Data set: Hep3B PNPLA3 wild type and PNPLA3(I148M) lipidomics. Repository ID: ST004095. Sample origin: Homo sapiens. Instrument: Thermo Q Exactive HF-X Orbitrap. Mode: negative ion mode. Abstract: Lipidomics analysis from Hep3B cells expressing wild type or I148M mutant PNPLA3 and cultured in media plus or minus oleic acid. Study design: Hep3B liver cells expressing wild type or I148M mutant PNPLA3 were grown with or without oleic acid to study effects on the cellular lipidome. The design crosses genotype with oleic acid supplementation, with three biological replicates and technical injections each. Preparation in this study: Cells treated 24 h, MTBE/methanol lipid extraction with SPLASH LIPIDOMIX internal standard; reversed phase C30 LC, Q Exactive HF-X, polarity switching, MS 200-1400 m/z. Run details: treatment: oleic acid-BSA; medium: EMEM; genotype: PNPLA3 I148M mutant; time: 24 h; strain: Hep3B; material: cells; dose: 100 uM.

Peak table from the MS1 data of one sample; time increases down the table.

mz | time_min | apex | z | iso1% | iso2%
650.5169 | 14.14 | 5.7e4 | - | - | -
1126.7469 | 14.14 | 5.2e4 | 1 | 69 | -
236.9300 | 14.16 | 1.0e5 | - | - | -
811.5820 | 14.16 | 8.0e4 | - | - | -
932.6390 | 14.16 | 7.8e4 | 1 | 74 | -
778.6367 | 14.16 | 7.5e4 | - | - | -
1465.8347 | 14.16 | 5.1e4 | - | - | -
852.5204 | 14.16 | 4.0e4 | 1 | 70 | -
407.1688 | 14.17 | 6.9e4 | - | - | -
1040.5059 | 14.17 | 6.0e4 | - | - | -
486.9968 | 14.17 | 4.7e4 | - | - | -
1034.4881 | 14.17 | 4.4e4 | - | - | -
1397.8520 | 14.19 | 2.6e5 | 1 | 79 | 42
904.5307 | 14.19 | 2.2e5 | 1 | 47 | -
972.5181 | 14.19 | 1.1e5 | 1 | 41 | -
966.5022 | 14.19 | 6.7e4 | 1 | 62 | -
865.5791 | 14.19 | 6.1e4 | 1 | 82 | -
657.4749 | 14.19 | 5.9e4 | - | - | -
882.5424 | 14.19 | 5.0e4 | - | - | -
699.4964 | 14.19 | 4.3e4 | - | - | -
1232.7483 | 14.19 | 4.1e4 | - | - | -
221.8785 | 14.19 | 3.8e4 | - | - | -
1164.7626 | 14.20 | 3.6e5 | 1 | 67 | 33
1024.6612 | 14.20 | 3.0e5 | 1 | 60 | 22
299.9190 | 14.20 | 1.5e5 | - | - | -
1351.8457 | 14.20 | 1.4e5 | 1 | 76 | 41
898.5150 | 14.20 | 9.1e4 | 1 | 53 | -
626.5281 | 14.22 | 6.2e4 | 1 | 56 | -
653.5480 | 14.22 | 6.0e4 | - | - | -
965.6206 | 14.22 | 5.3e4 | 1 | 85 | -
750.5327 | 14.22 | 4.6e4 | - | - | -
959.5959 | 14.22 | 4.0e4 | - | - | -
1464.8922 | 14.22 | 3.9e4 | - | - | -
312.1720 | 14.22 | 3.9e4 | - | - | -
840.6124 | 14.23 | 2.2e5 | 1 | 55 | 14
934.6540 | 14.23 | 8.5e4 | - | - | -
770.6293 | 14.23 | 5.0e4 | - | - | -
229.1442 | 14.23 | 3.7e4 | - | - | -
897.6320 | 14.25 | 2.5e5 | 1 | 54 | -
991.6581 | 14.25 | 1.3e5 | 1 | 66 | -
1104.5559 | 14.25 | 5.8e4 | - | - | -
826.6403 | 14.26 | 2.2e5 | 1 | 62 | -
1196.7882 | 14.26 | 2.0e5 | 1 | 76 | 28
866.6281 | 14.26 | 1.2e5 | - | - | -
590.5517 | 14.26 | 9.4e4 | - | - | -
939.6052 | 14.26 | 6.8e4 | - | - | -
288.9365 | 14.26 | 5.3e4 | - | - | -
362.8753 | 14.26 | 4.4e4 | - | - | -
968.5825 | 14.28 | 3.4e5 | 1 | 62 | 20
846.5978 | 14.28 | 3.1e5 | 1 | 57 | -
769.6227 | 14.28 | 1.2e5 | - | - | -
1036.5708 | 14.28 | 1.1e5 | 1 | 64 | -
1098.5394 | 14.28 | 8.5e4 | 1 | 45 | -
935.6577 | 14.28 | 5.1e4 | - | - | -
539.5047 | 14.28 | 4.4e4 | - | - | -
885.6266 | 14.28 | 4.0e4 | - | - | -
1014.5745 | 14.28 | 3.8e4 | - | - | -
871.6158 | 14.29 | 2.9e5 | 1 | 50 | -
1030.5528 | 14.29 | 1.4e5 | 1 | 34 | -
830.5511 | 14.29 | 4.0e4 | - | - | -
744.6010 | 14.29 | 3.8e4 | - | - | -
902.6019 | 14.30 | 2.6e5 | - | - | -
962.5656 | 14.30 | 2.2e5 | - | - | -
818.5728 | 14.32 | 2.8e5 | 1 | 68 | -
965.6418 | 14.32 | 2.5e5 | 1 | 55 | -
743.6053 | 14.32 | 1.7e5 | 1 | 49 | -
946.5872 | 14.32 | 9.6e4 | - | - | -
1591.2348 | 14.32 | 8.0e4 | - | - | -
850.5996 | 14.32 | 8.0e4 | - | - | -
824.5822 | 14.32 | 7.5e4 | - | - | -
555.4981 | 14.32 | 6.8e4 | - | - | -
482.3357 | 14.32 | 4.9e4 | - | - | -
832.6818 | 14.33 | 1.2e5 | - | - | -
1062.5834 | 14.33 | 9.6e4 | - | - | -
890.5680 | 14.33 | 5.8e4 | - | - | -
551.5411 | 14.33 | 5.0e4 | - | - | -
329.2332 | 14.33 | 4.8e4 | - | - | -
211.0971 | 14.33 | 4.5e4 | - | - | -
786.5270 | 14.35 | 1.2e5 | 1 | 50 | -
889.5788 | 14.35 | 1.2e5 | - | - | -
910.6426 | 14.35 | 9.5e4 | - | - | -
833.7028 | 14.35 | 8.4e4 | - | - | -
848.5951 | 14.38 | 1.5e5 | - | - | -
1622.2202 | 14.38 | 1.3e5 | - | - | -
1594.1977 | 14.38 | 1.2e5 | 1 | 82 | -
991.6358 | 14.38 | 1.1e5 | - | - | -
727.6471 | 14.38 | 9.8e4 | - | - | -
839.6555 | 14.38 | 9.7e4 | - | - | -
1673.2524 | 14.38 | 9.0e4 | - | - | -
297.1529 | 14.38 | 6.8e4 | - | - | -
795.6370 | 14.39 | 3.4e5 | - | - | -
1647.2347 | 14.39 | 2.6e5 | - | - | -
906.5461 | 14.39 | 2.3e5 | 1 | 71 | -
900.5297 | 14.39 | 1.9e5 | 1 | 60 | -
988.5808 | 14.39 | 1.8e5 | 1 | 54 | -
994.5978 | 14.39 | 1.7e5 | 1 | 48 | -
916.5703 | 14.39 | 1.5e5 | - | - | -
688.5885 | 14.39 | 1.4e5 | - | - | -
214.4880 | 14.39 | 1.4e5 | - | - | -
764.3748 | 14.39 | 9.9e4 | - | - | -
854.5327 | 14.39 | 9.1e4 | - | - | -
1138.7466 | 14.41 | 1.8e5 | 1 | 64 | -
1542.1462 | 14.41 | 1.2e5 | 1 | 114 | -
885.5578 | 14.41 | 1.0e5 | - | - | -
1643.2682 | 14.41 | 1.0e5 | - | - | -
302.8294 | 14.41 | 9.3e4 | - | - | -
851.3349 | 14.41 | 8.6e4 | - | - | -
1620.2150 | 14.42 | 2.6e5 | 1 | 76 | -
1584.1932 | 14.42 | 2.0e5 | 1 | 137 | 57
1581.2301 | 14.42 | 1.5e5 | 1 | 50 | -
849.5979 | 14.42 | 1.5e5 | - | - | -
776.8428 | 14.42 | 9.5e4 | - | - | -
1617.2516 | 14.42 | 7.6e4 | - | - | -
294.1793 | 14.42 | 7.5e4 | - | - | -
1516.1316 | 14.44 | 2.8e5 | 1 | 86 | 52
214.1346 | 14.44 | 1.4e5 | - | - | -
806.6275 | 14.44 | 1.1e5 | - | - | -
1506.1459 | 14.44 | 1.1e5 | - | - | -
884.5560 | 14.44 | 1.1e5 | - | - | -
1670.2864 | 14.44 | 1.0e5 | - | - | -
942.5780 | 14.44 | 9.1e4 | - | - | -
1646.2317 | 14.45 | 2.5e5 | - | - | -
738.6738 | 14.45 | 1.8e5 | - | - | -
1555.2143 | 14.45 | 1.8e5 | 1 | 73 | 34
862.6358 | 14.45 | 1.7e5 | - | - | -
750.5076 | 14.45 | 1.4e5 | - | - | -
1648.2370 | 14.45 | 1.3e5 | - | - | -
1600.1518 | 14.45 | 1.2e5 | 1 | 94 | -
1626.1648 | 14.45 | 1.2e5 | 1 | 96 | -
702.5878 | 14.45 | 9.6e4 | - | - | -
833.0539 | 14.45 | 9.1e4 | - | - | -
208.1571 | 14.45 | 8.4e4 | - | - | -
903.6046 | 14.45 | 7.0e4 | - | - | -
751.5249 | 14.45 | 6.8e4 | - | - | -
214.6561 | 14.45 | 5.6e4 | - | - | -
816.5762 | 14.47 | 3.2e5 | 1 | 66 | -
858.5461 | 14.47 | 3.0e5 | - | - | -
836.6184 | 14.47 | 1.7e5 | - | - | -
920.6441 | 14.47 | 1.5e5 | 1 | 50 | -
963.5682 | 14.47 | 1.4e5 | - | - | -
832.1630 | 14.47 | 9.7e4 | - | - | -
1644.2694 | 14.47 | 9.2e4 | - | - | -
818.5908 | 14.48 | 2.1e5 | - | - | -
744.1689 | 14.48 | 1.8e5 | - | - | -
796.6425 | 14.48 | 1.8e5 | - | - | -
942.5006 | 14.48 | 1.8e5 | 1 | 49 | -
828.5171 | 14.48 | 1.8e5 | - | - | -
796.5682 | 14.48 | 1.5e5 | - | - | -
1512.0979 | 14.48 | 1.4e5 | 1 | 65 | -
803.5841 | 14.48 | 1.1e5 | - | - | -
948.5173 | 14.48 | 9.6e4 | - | - | -
344.9789 | 14.48 | 8.3e4 | - | - | -
1008.9014 | 14.48 | 6.8e4 | - | - | -
714.5445 | 14.48 | 6.4e4 | - | - | -
726.6457 | 14.50 | 2.8e5 | - | - | -
612.5581 | 14.50 | 1.5e5 | - | - | -
636.5569 | 14.50 | 6.4e4 | - | - | -
917.6148 | 14.51 | 2.9e5 | 1 | 45 | -
694.5996 | 14.51 | 1.5e5 | 1 | 52 | -
208.1518 | 14.51 | 8.5e4 | - | - | -
776.5585 | 14.52 | 3.1e5 | - | - | -
888.5743 | 14.52 | 2.9e5 | 1 | 60 | -
829.5976 | 14.52 | 1.5e5 | - | - | -
481.3322 | 14.52 | 1.3e5 | - | - | -
801.6299 | 14.52 | 1.3e5 | - | - | -
1449.8452 | 14.52 | 1.1e5 | 1 | 97 | -
1608.1935 | 14.52 | 9.5e4 | - | - | -
727.6488 | 14.54 | 7.9e4 | - | - | -
841.6240 | 14.54 | 4.9e4 | - | - | -
1148.7662 | 14.56 | 1.3e5 | 1 | 76 | -
916.5716 | 14.56 | 1.1e5 | - | - | -
819.5957 | 14.56 | 7.9e4 | - | - | -
779.5638 | 14.56 | 7.7e4 | - | - | -
767.5444 | 14.56 | 6.6e4 | - | - | -
244.9852 | 14.57 | 1.2e5 | - | - | -
995.6013 | 14.57 | 1.1e5 | - | - | -
1262.7591 | 14.57 | 1.1e5 | 1 | 75 | -
1689.2067 | 14.57 | 6.5e4 | - | - | -
650.5172 | 14.59 | 5.6e4 | - | - | -
903.6047 | 14.60 | 6.5e4 | - | - | -
440.4190 | 14.60 | 5.3e4 | - | - | -
942.5653 | 14.60 | 4.8e4 | - | - | -
984.5580 | 14.60 | 4.8e4 | - | - | -
806.6279 | 14.60 | 4.3e4 | - | - | -
688.5890 | 14.62 | 1.7e5 | 1 | 46 | -
776.5453 | 14.62 | 1.3e5 | - | - | -
1036.5698 | 14.62 | 1.1e5 | 1 | 61 | 24
743.5439 | 14.62 | 6.4e4 | - | - | -
803.5645 | 14.62 | 4.5e4 | - | - | -
918.6450 | 14.62 | 4.3e4 | - | - | -
674.4843 | 14.62 | 4.0e4 | - | - | -
756.5769 | 14.63 | 1.1e5 | 1 | 53 | -
214.4881 | 14.63 | 9.3e4 | - | - | -
1336.8553 | 14.63 | 8.7e4 | - | - | -
970.5891 | 14.63 | 6.7e4 | - | - | -
872.5651 | 14.63 | 6.3e4 | - | - | -
825.6470 | 14.63 | 5.7e4 | - | - | -
1104.5573 | 14.63 | 5.0e4 | - | - | -
771.5330 | 14.63 | 4.0e4 | - | - | -
917.5776 | 14.65 | 4.9e4 | - | - | -
